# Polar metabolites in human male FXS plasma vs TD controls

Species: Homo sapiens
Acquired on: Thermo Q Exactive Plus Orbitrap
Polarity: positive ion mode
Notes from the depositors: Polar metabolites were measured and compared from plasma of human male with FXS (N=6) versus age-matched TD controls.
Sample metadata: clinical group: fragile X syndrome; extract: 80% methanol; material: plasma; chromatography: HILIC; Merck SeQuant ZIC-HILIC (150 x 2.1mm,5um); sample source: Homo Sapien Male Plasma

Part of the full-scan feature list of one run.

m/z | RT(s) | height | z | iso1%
105.104 | 282 | 1.1e5 | - | -
148.087 | 282 | 9.3e4 | - | -
325.153 | 283 | 3.8e5 | 1 | 33
114.047 | 283 | 1.8e5 | - | -
227.137 | 283 | 1.4e5 | - | -
131.162 | 283 | 1.3e5 | - | -
174.058 | 283 | 1.1e5 | - | -
260.149 | 283 | 1.1e5 | - | -
114.028 | 284 | 4.7e5 | - | -
181.053 | 284 | 4.5e5 | - | -
92.037 | 284 | 3.9e5 | - | -
345.086 | 284 | 1.3e5 | - | -
97.992 | 286 | 3.8e5 | - | -
291.044 | 286 | 3.7e5 | - | -
101.071 | 286 | 2.9e5 | - | -
140.082 | 286 | 2.6e5 | - | -
130.050 | 286 | 2.5e5 | - | -
155.154 | 286 | 2.4e5 | - | -
217.014 | 286 | 2.2e5 | - | -
137.082 | 286 | 1.9e5 | - | -
237.196 | 286 | 1.7e5 | - | -
372.318 | 286 | 1.6e5 | - | -
184.108 | 286 | 1.5e5 | - | -
146.117 | 286 | 1.4e5 | - | -
150.112 | 286 | 8.6e4 | - | -
120.084 | 287 | 1.8e5 | - | -
187.144 | 287 | 9.1e4 | - | -
72.045 | 287 | 7.6e4 | - | -
210.050 | 289 | 4.8e5 | - | -
131.049 | 289 | 4.0e5 | - | -
107.049 | 289 | 2.7e5 | - | -
192.069 | 289 | 2.6e5 | - | -
98.060 | 289 | 1.5e5 | - | -
85.029 | 289 | 1.3e5 | - | -
222.112 | 289 | 1.3e5 | - | -
114.082 | 289 | 1.2e5 | - | -
168.065 | 289 | 9.5e4 | - | -
182.092 | 289 | 9.1e4 | - | -
180.113 | 289 | 8.0e4 | - | -
144.081 | 290 | 4.8e5 | - | -
163.042 | 290 | 1.6e5 | - | -
151.097 | 290 | 1.6e5 | - | -
416.373 | 290 | 1.3e5 | - | -
105.070 | 290 | 1.2e5 | - | -
179.118 | 290 | 1.2e5 | - | -
142.050 | 290 | 1.1e5 | - | -
259.140 | 290 | 1.1e5 | - | -
122.096 | 290 | 1.0e5 | - | -
131.081 | 290 | 9.7e4 | - | -
192.138 | 290 | 9.5e4 | - | -
106.053 | 290 | 6.8e4 | - | -
162.112 | 292 | 3.2e5 | - | -
190.086 | 292 | 3.1e5 | - | -
113.071 | 292 | 2.8e5 | - | -
125.082 | 292 | 2.3e5 | - | -
192.102 | 292 | 1.4e5 | - | -
230.150 | 292 | 1.1e5 | - | -
208.133 | 292 | 1.1e5 | - | -
787.603 | 292 | 1.0e5 | - | -
189.113 | 292 | 9.7e4 | - | -
215.102 | 292 | 9.0e4 | - | -
169.061 | 292 | 8.5e4 | - | -
207.124 | 292 | 8.3e4 | - | -
197.092 | 292 | 8.1e4 | - | -
204.123 | 292 | 8.0e4 | - | -
154.020 | 292 | 7.8e4 | - | -
116.082 | 292 | 7.5e4 | - | -
704.578 | 292 | 5.2e4 | - | -
138.055 | 293 | 1.3e5 | - | -
200.184 | 293 | 1.3e5 | - | -
244.063 | 293 | 1.3e5 | - | -
211.108 | 293 | 1.3e5 | - | -
149.128 | 293 | 1.2e5 | - | -
191.081 | 293 | 1.1e5 | - | -
365.207 | 293 | 1.0e5 | - | -
132.150 | 293 | 9.6e4 | - | -
167.118 | 293 | 8.7e4 | - | -
270.108 | 293 | 8.7e4 | - | -
130.097 | 293 | 8.7e4 | - | -
255.243 | 293 | 8.5e4 | - | -
230.117 | 293 | 8.3e4 | - | -
225.123 | 293 | 8.2e4 | - | -
152.057 | 293 | 7.6e4 | - | -
116.143 | 293 | 7.4e4 | - | -
211.053 | 293 | 7.3e4 | - | -
313.175 | 293 | 6.9e4 | - | -
121.078 | 294 | 1.1e5 | - | -
355.368 | 294 | 8.9e4 | - | -
169.072 | 294 | 8.2e4 | - | -
761.586 | 294 | 8.1e4 | - | -
174.112 | 294 | 7.8e4 | - | -
111.044 | 294 | 6.6e4 | - | -
157.170 | 294 | 6.1e4 | - | -
182.084 | 294 | 5.8e4 | - | -
179.063 | 296 | 2.0e5 | - | -
277.061 | 296 | 1.4e5 | - | -
190.050 | 296 | 1.1e5 | - | -
169.133 | 296 | 8.5e4 | - | -
245.149 | 296 | 7.4e4 | - | -
159.149 | 296 | 6.9e4 | - | -
182.081 | 296 | 6.9e4 | - | -
178.097 | 296 | 6.5e4 | - | -
191.186 | 296 | 6.3e4 | - | -
134.081 | 297 | 1.7e5 | - | -
137.059 | 297 | 1.5e5 | - | -
132.065 | 297 | 1.4e5 | - | -
163.098 | 297 | 1.2e5 | - | -
152.082 | 297 | 1.2e5 | - | -
164.082 | 297 | 1.0e5 | - | -
180.088 | 297 | 1.0e5 | - | -
196.108 | 297 | 8.9e4 | - | -
188.092 | 297 | 7.1e4 | - | -
232.083 | 297 | 7.1e4 | - | -
278.247 | 297 | 6.9e4 | - | -
195.088 | 297 | 6.8e4 | - | -
108.081 | 297 | 6.6e4 | - | -
223.107 | 297 | 6.2e4 | - | -
163.112 | 297 | 5.3e4 | - | -
126.066 | 299 | 2.5e5 | - | -
137.051 | 299 | 9.0e4 | - | -
428.275 | 299 | 9.0e4 | - | -
119.086 | 299 | 8.5e4 | - | -
96.064 | 299 | 7.6e4 | - | -
179.081 | 299 | 7.4e4 | - | -
310.114 | 299 | 5.7e4 | - | -
138.049 | 300 | 4.5e5 | - | -
281.113 | 300 | 2.3e5 | - | -
181.097 | 300 | 1.8e5 | - | -
232.040 | 300 | 1.4e5 | - | -
139.098 | 300 | 1.0e5 | - | -
124.076 | 300 | 1.0e5 | - | -
252.144 | 300 | 9.6e4 | - | -
521.512 | 300 | 9.4e4 | - | -
202.108 | 300 | 8.8e4 | - | -
182.048 | 300 | 8.7e4 | - | -
151.061 | 300 | 8.5e4 | - | -
161.096 | 300 | 8.1e4 | - | -
142.106 | 300 | 8.1e4 | - | -
177.113 | 300 | 6.9e4 | - | -
167.101 | 300 | 6.9e4 | - | -
161.071 | 300 | 6.8e4 | - | -
201.131 | 300 | 6.5e4 | - | -
181.108 | 300 | 5.4e4 | - | -
161.128 | 302 | 2.6e5 | - | -
149.071 | 302 | 2.0e5 | - | -
294.154 | 302 | 1.9e5 | - | -
180.102 | 302 | 9.5e4 | - | -
229.118 | 302 | 8.5e4 | - | -
119.118 | 302 | 7.7e4 | - | -
252.048 | 302 | 6.6e4 | - | -
134.118 | 302 | 5.7e4 | - | -
108.045 | 302 | 5.4e4 | - | -
146.129 | 302 | 5.4e4 | - | -
213.123 | 303 | 2.1e5 | - | -
133.097 | 303 | 1.6e5 | - | -
107.061 | 303 | 1.5e5 | - | -
168.113 | 303 | 1.4e5 | - | -
170.129 | 303 | 1.3e5 | - | -
118.082 | 303 | 1.3e5 | - | -
168.149 | 303 | 1.1e5 | - | -
190.097 | 303 | 9.0e4 | - | -
207.017 | 303 | 8.8e4 | - | -
284.196 | 303 | 7.9e4 | - | -
239.248 | 303 | 7.7e4 | - | -
236.073 | 303 | 7.2e4 | - | -
200.092 | 303 | 7.0e4 | - | -
87.056 | 303 | 6.9e4 | - | -
186.112 | 303 | 6.4e4 | - | -
71.061 | 303 | 6.3e4 | - | -
445.164 | 303 | 5.0e4 | - | -
142.086 | 304 | 4.1e5 | - | -
138.043 | 304 | 2.3e5 | - | -
138.066 | 304 | 1.2e5 | - | -
212.139 | 304 | 8.7e4 | - | -
148.116 | 304 | 8.3e4 | - | -
178.053 | 304 | 7.9e4 | - | -
177.095 | 304 | 7.8e4 | - | -
230.150 | 304 | 7.0e4 | - | -
227.102 | 304 | 6.4e4 | - | -
184.144 | 304 | 5.8e4 | - | -
112.040 | 304 | 5.7e4 | - | -
178.108 | 304 | 5.4e4 | - | -
176.118 | 304 | 5.3e4 | - | -
203.139 | 304 | 5.2e4 | - | -
230.102 | 304 | 4.2e4 | - | -
70.066 | 306 | 2.9e5 | - | -
175.001 | 306 | 2.9e5 | - | -
182.104 | 306 | 2.4e5 | - | -
164.067 | 306 | 1.4e5 | - | -
128.953 | 306 | 1.3e5 | - | -
162.077 | 306 | 8.6e4 | - | -
178.072 | 306 | 8.3e4 | - | -
128.090 | 306 | 8.2e4 | - | -
129.055 | 306 | 5.8e4 | - | -
153.102 | 307 | 1.3e5 | - | -
193.154 | 307 | 1.1e5 | - | -
167.154 | 307 | 9.5e4 | - | -
141.051 | 307 | 7.3e4 | - | -
244.111 | 307 | 7.2e4 | - | -
166.134 | 307 | 6.1e4 | - | -
